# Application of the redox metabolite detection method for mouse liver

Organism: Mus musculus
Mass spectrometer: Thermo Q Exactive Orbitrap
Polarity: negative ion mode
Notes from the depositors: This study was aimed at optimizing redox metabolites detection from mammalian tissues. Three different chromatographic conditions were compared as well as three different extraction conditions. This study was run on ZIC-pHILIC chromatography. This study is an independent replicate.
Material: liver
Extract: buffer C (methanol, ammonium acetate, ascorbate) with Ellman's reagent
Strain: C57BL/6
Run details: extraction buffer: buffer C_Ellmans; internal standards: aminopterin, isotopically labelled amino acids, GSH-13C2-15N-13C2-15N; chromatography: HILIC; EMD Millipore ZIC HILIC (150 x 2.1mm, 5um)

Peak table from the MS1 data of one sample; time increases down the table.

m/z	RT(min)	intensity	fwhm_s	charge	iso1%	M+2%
440.916	10.83	3.9e4	12	-	-	-
549.063	10.83	3.7e4	12	-	-	-
154.088	10.83	3.5e4	24	-	-	-
410.064	10.83	3.4e4	11	-	-	-
326.974	10.85	1.6e5	17	1	12	-
228.997	10.86	2.8e5	20	1	7	-
497.055	10.86	2.4e5	11	1	18	-
212.033	10.86	1.4e5	15	-	-	-
152.986	10.86	1.2e5	15	-	-	-
157.012	10.86	1.2e5	24	-	-	-
387.118	10.86	1.2e5	12	1	15	-
84.009	10.86	1.0e5	173	-	-	-
199.001	10.86	8.1e4	13	-	-	-
519.037	10.86	7.3e4	11	-	-	-
310.989	10.86	6.1e4	23	-	-	-
459.001	10.86	5.2e4	11	-	-	-
346.948	10.86	4.2e4	19	-	-	-
107.050	10.86	4.0e4	48	-	-	-
203.068	10.86	4.0e4	9	-	-	-
194.082	10.86	3.8e4	57	-	-	-
390.955	10.86	3.6e4	11	-	-	-
342.939	10.86	3.4e4	15	-	-	-
519.191	10.86	3.2e4	9	-	-	-
116.035	10.86	3.2e4	59	-	-	-
535.037	10.88	6.3e4	13	-	-	-
437.019	10.90	1.1e5	13	1	25	-
135.034	10.90	8.8e4	22	-	-	-
415.037	10.90	8.4e4	18	1	20	-
379.033	10.90	5.6e4	19	-	-	-
92.022	10.90	4.0e4	117	-	-	-
145.124	10.90	3.9e4	55	-	-	-
263.475	10.94	1.4e5	15	2	31	-
135.035	10.94	1.3e5	22	-	-	-
319.044	10.94	1.2e5	13	-	-	-
456.993	10.94	8.3e4	13	-	-	-
348.956	10.94	7.4e4	20	-	-	-
185.118	10.94	5.8e4	13	-	-	-
122.033	10.94	3.9e4	35	-	-	-
253.086	10.94	3.9e4	8	-	-	-
297.153	10.94	3.8e4	29	-	-	-
283.023	10.94	3.8e4	14	-	-	-
123.009	10.94	3.4e4	18	-	-	-
795.056	10.94	3.3e4	11	-	-	-
267.233	10.94	3.3e4	15	-	-	-
462.897	10.94	3.3e4	12	-	-	-
505.989	10.97	3.2e5	16	1	12	-
402.996	10.97	1.3e5	13	1	8	-
390.037	10.97	1.1e5	10	-	-	-
685.011	10.97	1.0e5	14	1	21	12
197.977	10.97	7.6e4	11	-	-	-
317.032	10.97	3.8e4	4	-	-	-
137.967	10.97	3.5e4	24	-	-	-
473.170	10.97	3.5e4	21	1	36	-
381.049	10.97	3.2e4	10	-	-	-
652.049	10.99	1.2e5	12	1	23	-
527.957	10.99	8.4e4	21	-	-	-
587.031	11.01	1.8e5	13	1	14	-
325.520	11.01	1.8e5	15	2	29	-
602.987	11.01	1.4e5	15	1	24	-
453.021	11.01	4.7e4	13	-	-	-
187.098	11.01	4.6e4	80	-	-	-
706.993	11.01	3.7e4	11	-	-	-
492.943	11.03	1.0e5	15	1	13	-
124.007	11.05	4.3e5	9	-	-	-
117.019	11.05	4.1e5	59	-	-	-
391.033	11.05	4.0e5	10	1	15	5
195.051	11.05	3.6e5	15	-	-	-
566.980	11.05	2.4e5	6	1	13	7
145.014	11.05	2.1e5	13	-	-	-
527.044	11.05	1.5e5	6	1	21	12
347.040	11.05	1.4e5	6	1	11	-
375.038	11.05	1.4e5	6	-	-	-
323.029	11.05	1.4e5	10	-	-	-
145.062	11.05	1.0e5	9	-	-	-
146.046	11.05	9.7e4	9	-	-	-
197.996	11.05	9.2e4	22	-	-	-
189.052	11.05	8.3e4	13	-	-	-
321.986	11.05	8.2e4	12	-	-	-
188.057	11.05	7.1e4	13	-	-	-
282.029	11.05	6.6e4	9	-	-	-
351.057	11.05	5.8e4	7	-	-	-
395.064	11.05	5.6e4	4	-	-	-
141.092	11.05	5.2e4	118	-	-	-
123.056	11.05	4.9e4	118	-	-	-
228.052	11.05	4.9e4	10	-	-	-
307.115	11.05	3.5e4	7	-	-	-
154.985	11.05	3.5e4	28	-	-	-
107.036	11.05	3.4e4	9	-	-	-
277.944	11.05	3.2e4	9	-	-	-
224.916	11.05	3.2e4	6	-	-	-
286.060	11.06	4.3e5	6	1	5	-
304.061	11.06	2.3e5	7	-	-	-
570.999	11.06	1.6e5	7	-	-	-
606.075	11.06	8.5e4	8	-	-	-
502.024	11.06	5.8e4	6	-	-	-
665.110	11.06	5.6e4	10	1	46	-
586.994	11.06	5.1e4	12	1	27	-
353.009	11.06	5.0e4	14	-	-	-
302.052	11.06	4.4e4	9	-	-	-
466.114	11.06	3.7e4	7	-	-	-
